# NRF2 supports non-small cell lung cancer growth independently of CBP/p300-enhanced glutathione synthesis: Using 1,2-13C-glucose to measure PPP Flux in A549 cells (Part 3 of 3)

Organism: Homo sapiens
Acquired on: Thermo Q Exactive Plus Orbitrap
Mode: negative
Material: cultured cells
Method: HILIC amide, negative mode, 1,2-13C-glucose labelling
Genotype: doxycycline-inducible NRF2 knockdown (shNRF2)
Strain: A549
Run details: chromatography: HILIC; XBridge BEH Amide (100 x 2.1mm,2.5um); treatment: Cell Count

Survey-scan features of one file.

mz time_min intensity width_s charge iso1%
365.964 4.67 3.0e6 6 1 35
569.927 4.67 2.0e6 1 - -
670.908 4.67 2.0e6 2 - -
528.926 4.67 1.6e6 2 - -
610.930 4.67 1.2e6 1 - -
580.960 4.67 1.0e6 1 - -
752.912 4.67 9.6e5 1 - -
539.959 4.67 8.7e5 2 - -
194.988 4.67 4.4e5 2 - -
517.893 4.67 8.3e5 2 - -
487.924 4.67 8.2e5 1 - -
651.930 4.67 8.0e5 2 - -
507.905 4.67 7.9e5 5 - -
681.899 4.67 7.3e5 1 - -
621.920 4.67 3.9e5 2 - -
648.843 4.68 2.5e6 4 - -
577.872 4.68 1.0e6 2 - -
659.835 4.68 8.8e5 1 - -
547.903 4.68 8.7e5 3 - -
464.859 4.68 5.1e5 3 - -
328.963 4.68 4.4e5 4 - -
525.838 4.68 2.9e6 3 - -
514.847 4.68 1.1e6 3 - -
324.885 4.68 1.0e6 4 - -
589.801 4.68 4.4e5 2 - -
328.880 4.69 2.7e6 4 - -
574.785 4.69 2.2e6 2 - -
473.804 4.69 1.2e6 2 - -
746.736 4.69 9.9e5 3 - -
667.779 4.69 9.1e5 3 - -
369.860 4.69 8.7e5 2 - -
560.831 4.69 8.4e5 2 - -
425.902 4.69 7.6e5 4 - -
344.900 4.69 7.0e5 4 - -
806.675 4.69 4.7e5 2 - -
441.876 4.69 4.4e5 2 - -
642.752 4.69 4.7e6 2 - -
511.801 4.69 4.4e6 2 - -
434.864 4.69 3.6e6 2 - -
98.973 4.69 2.7e6 3 - -
582.772 4.69 2.5e6 2 - -
467.837 4.69 2.4e6 2 - -
284.916 4.69 2.4e6 3 - -
514.805 4.69 2.2e6 2 - -
306.898 4.69 2.0e6 3 - -
421.853 4.69 1.9e6 2 - -
582.813 4.69 1.7e6 3 - -
362.841 4.69 1.6e6 3 - -
587.796 4.69 1.6e6 2 - -
418.849 4.69 1.2e6 2 - -
284.962 4.69 1.1e6 5 - -
470.821 4.69 8.7e5 3 - -
492.824 4.69 7.8e5 2 - -
466.838 4.69 7.2e5 3 - -
266.905 4.69 6.6e5 3 - -
218.932 4.69 6.4e5 3 - -
154.927 4.69 5.2e5 2 - -
306.077 4.69 5.0e5 2 - -
458.851 4.69 4.5e5 2 - -
403.920 4.69 4.3e5 4 - -
438.836 4.69 4.1e5 1 - -
220.899 4.70 4.5e6 3 - -
246.960 4.70 4.2e6 4 - -
489.819 4.70 4.1e6 2 - -
391.843 4.70 3.4e6 2 - -
538.808 4.70 3.2e6 2 - -
533.783 4.70 3.1e6 3 - -
549.799 4.70 3.1e6 2 - -
473.845 4.70 3.0e6 3 - -
571.781 4.70 3.0e6 2 - -
527.817 4.70 2.8e6 2 - -
318.877 4.70 2.6e6 2 - -
554.823 4.70 1.9e6 2 - -
596.809 4.70 1.9e6 3 - -
609.778 4.70 1.8e6 2 - -
516.826 4.70 1.7e6 2 - -
160.961 4.70 1.7e6 4 - -
718.747 4.70 1.4e6 2 - -
740.729 4.70 1.3e6 2 - -
696.764 4.70 1.3e6 2 - -
625.794 4.70 9.3e5 1 - -
636.786 4.70 9.3e5 1 - -
443.877 4.70 9.3e5 2 - -
322.848 4.70 9.2e5 2 - -
565.815 4.70 8.4e5 1 - -
460.818 4.70 7.2e5 2 - -
412.883 4.70 6.9e5 1 - -
729.737 4.70 6.1e5 1 - -
80.962 4.70 5.2e5 4 - -
161.957 4.70 4.9e5 3 - -
175.035 4.70 4.8e5 1 - -
440.831 4.70 4.9e6 2 - -
503.815 4.70 3.9e6 2 - -
560.790 4.70 3.4e6 2 - -
340.859 4.70 3.3e6 2 - -
418.891 4.70 3.2e6 3 - -
429.840 4.70 3.1e6 2 - -
664.733 4.70 2.8e6 3 - -
522.875 4.70 2.0e6 3 - -
443.835 4.70 2.0e6 3 - -
631.760 4.70 2.0e6 2 - -
647.776 4.70 1.7e6 1 - -
762.711 4.70 1.7e6 2 - -
388.901 4.70 1.4e6 3 - -
604.754 4.70 1.3e6 2 - -
288.887 4.70 1.3e6 3 - -
669.758 4.70 1.3e6 2 - -
680.749 4.70 1.3e6 2 - -
585.776 4.70 1.2e6 3 - -
675.724 4.70 1.2e6 1 - -
702.731 4.70 1.2e6 2 - -
653.743 4.70 1.2e6 2 - -
402.875 4.70 1.0e6 2 - -
658.767 4.70 1.0e6 2 - -
691.740 4.70 1.0e6 2 - -
707.756 4.70 9.9e5 1 - -
174.946 4.70 9.7e5 2 - -
713.721 4.70 8.2e5 2 - -
645.755 4.70 8.2e5 2 - -
656.747 4.70 7.9e5 2 - -
480.814 4.70 6.2e5 2 - -
751.718 4.70 4.3e5 1 - -
619.770 4.70 3.9e5 1 - -
302.903 4.71 4.8e6 3 - -
432.844 4.71 4.6e6 3 - -
544.774 4.71 4.3e6 3 - -
280.921 4.71 4.2e6 3 - -
242.965 4.71 3.3e6 4 - -
402.833 4.71 2.6e6 3 - -
261.979 4.71 2.2e6 4 - -
555.807 4.71 2.0e6 3 - -
593.763 4.71 1.9e6 3 - -
448.839 4.71 1.3e6 3 - -
366.919 4.71 1.1e6 3 - -
615.745 4.71 9.9e5 2 - -
186.938 4.71 9.4e5 4 - -
496.807 4.71 8.7e5 3 - -
664.817 4.71 8.1e5 3 - -
537.808 4.71 8.0e5 1 - -
384.822 4.71 7.9e5 3 - -
404.875 4.71 7.7e5 2 - -
724.754 4.71 7.6e5 2 - -
768.718 4.71 7.3e5 3 - -
431.826 4.71 6.8e5 2 - -
697.748 4.71 6.5e5 3 - -
254.926 4.71 6.4e5 4 - -
615.786 4.71 6.1e5 2 - -
678.812 4.71 5.2e5 2 - -
360.874 4.71 4.9e5 2 - -
724.713 4.71 4.6e5 2 - -
600.792 4.71 4.6e5 2 - -
296.895 4.71 4.4e5 2 - -
850.721 4.71 4.3e5 2 - -
526.339 4.71 4.0e5 2 - -
484.920 4.71 3.3e6 4 - -
283.961 4.71 3.1e6 5 - -
495.869 4.71 2.6e6 3 - -
454.868 4.71 2.3e6 3 - -
410.883 4.71 2.2e6 4 - -
626.777 4.71 2.0e6 3 - -
544.816 4.71 1.9e6 2 - -
426.857 4.71 1.5e6 3 - -
708.781 4.71 1.5e6 4 - -
686.715 4.71 1.4e6 2 - -
607.841 4.71 1.4e6 3 - -
686.798 4.71 1.2e6 3 - -
413.866 4.71 1.2e6 3 - -
547.862 4.71 1.1e6 4 - -
518.830 4.71 1.0e6 2 - -
425.836 4.71 1.0e6 3 - -
262.980 4.71 9.4e5 4 - -
604.795 4.71 7.9e5 2 - -
477.829 4.71 6.2e5 3 - -
447.860 4.71 6.0e5 3 - -
488.861 4.71 5.5e5 3 - -
551.887 4.71 5.5e5 2 - -
656.893 4.71 5.1e5 4 - -
61.987 4.71 4.6e5 3 - -
242.881 4.71 4.5e5 3 - -
536.829 4.71 4.4e5 2 - -
566.839 4.71 4.7e6 4 1 8
626.861 4.71 1.1e6 4 - -
552.824 4.71 6.1e5 3 - -
634.827 4.71 5.6e5 2 - -
426.903 4.71 5.1e5 2 - -
570.865 4.71 5.0e5 2 - -
442.817 4.71 4.7e5 2 - -
559.832 4.71 4.4e5 3 - -
536.871 4.72 1.6e6 4 - -
544.858 4.72 1.5e6 4 - -
670.866 4.72 1.1e6 1 - -
618.832 4.72 7.7e5 3 - -
592.889 4.72 7.3e5 3 - -
448.969 4.72 6.9e5 3 - -
529.863 4.72 6.2e5 3 - -
700.836 4.72 4.9e5 3 - -
342.979 4.72 3.1e6 6 - -
569.927 4.72 2.5e6 1 - -
558.894 4.72 2.1e6 2 - -
640.898 4.72 1.9e6 2 - -
